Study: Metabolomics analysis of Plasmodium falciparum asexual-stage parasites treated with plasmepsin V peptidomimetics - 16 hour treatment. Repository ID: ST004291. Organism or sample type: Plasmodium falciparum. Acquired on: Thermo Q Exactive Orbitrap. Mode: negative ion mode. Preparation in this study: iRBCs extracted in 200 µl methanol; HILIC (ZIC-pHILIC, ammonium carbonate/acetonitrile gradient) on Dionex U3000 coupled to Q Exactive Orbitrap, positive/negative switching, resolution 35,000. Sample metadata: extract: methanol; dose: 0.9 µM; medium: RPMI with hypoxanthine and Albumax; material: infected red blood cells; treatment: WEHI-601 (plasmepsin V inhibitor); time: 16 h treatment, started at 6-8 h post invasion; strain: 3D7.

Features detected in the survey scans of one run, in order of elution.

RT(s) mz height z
1190 88.988 6.0e4 -
1192 144.976 7.5e4 -
1194 222.915 1.7e5 -
1194 579.028 6.2e4 1
1195 489.273 5.5e4 -
1196 258.893 6.7e4 -
1202 314.850 5.9e4 -
1204 292.869 1.1e5 -
1209 272.865 1.3e5 -
1216 308.843 6.6e4 -
1228 338.989 1.5e5 1
1234 385.970 5.6e4 -
1235 487.306 2.0e5 -
1235 515.330 9.9e4 1
1235 489.307 5.9e4 1
1239 417.236 1.0e5 1
1243 320.063 7.7e4 1
1254 226.896 2.6e5 -
1262 322.862 7.3e4 -
1266 232.895 1.7e5 -
1266 199.910 1.0e5 -
1269 328.836 5.9e4 -
1269 326.843 5.7e4 -
1270 208.916 8.8e4 -
1282 249.146 1.5e5 1
1291 278.864 7.1e4 -
1293 317.843 6.5e4 -
1294 330.859 6.1e4 -
1297 282.870 1.2e5 -
1298 332.843 9.4e4 -
1298 275.855 6.8e4 1
1300 299.858 2.0e5 -
1300 222.930 1.0e5 1
1302 249.884 3.1e5 -
1302 221.898 6.4e4 -
1302 284.860 5.8e4 -
1303 267.872 1.3e5 -
1303 247.872 6.6e4 -
1304 290.868 1.9e5 -
1304 338.839 1.0e5 -
1305 382.818 9.9e4 -
1305 399.805 6.7e4 -
1305 316.846 6.3e4 -
1305 257.871 5.6e4 -
1306 266.872 1.8e5 -
1306 288.866 6.0e4 2
1306 241.895 5.6e4 -
1307 291.870 5.7e4 2
1308 148.962 1.2e5 1
1308 349.832 8.0e4 -
1309 258.883 5.9e4 -
1314 323.912 6.2e4 -
1315 356.898 5.7e4 -
1315 504.893 5.5e4 -
1317 352.987 8.8e4 -
1317 306.924 7.3e4 -
1317 404.946 5.5e4 -
1318 318.858 2.6e5 -
1318 370.970 1.2e5 -
1320 487.306 1.2e5 1
1320 340.976 6.6e4 -
1320 519.024 6.3e4 1
1321 514.328 2.3e5 1
1321 271.023 1.5e5 1
1321 393.098 1.0e5 1
1321 419.078 6.8e4 -
1322 304.998 1.7e5 -
1322 267.008 1.0e5 -
1322 485.049 6.8e4 1
1323 279.019 2.3e5 -
1323 319.130 1.1e5 1
1324 158.925 7.8e4 -
1324 398.825 6.1e4 -
1325 408.929 1.3e5 -
1325 118.942 6.1e4 -
1326 294.849 8.8e4 -
1326 276.838 7.7e4 -
1327 146.921 8.1e4 -
1327 260.873 6.1e4 -
1329 196.895 7.0e4 -
1340 232.896 1.0e5 -
1340 272.865 8.1e4 -
1341 299.858 1.3e5 -
1341 208.916 6.5e4 -
1341 382.818 6.4e4 -
1341 199.911 6.3e4 -
1342 267.872 7.7e4 -
1343 349.832 6.0e4 -
1344 282.870 7.7e4 -
1344 338.839 6.6e4 -
1356 319.014 1.6e5 1
1356 330.920 6.8e4 -
1357 384.986 9.7e4 -
1357 313.932 7.7e4 -
1358 293.035 1.7e5 1
1358 514.328 1.5e5 1
1358 285.038 1.1e5 1
1358 487.306 8.8e4 1
1360 281.023 9.8e4 1
1360 354.992 7.1e4 -
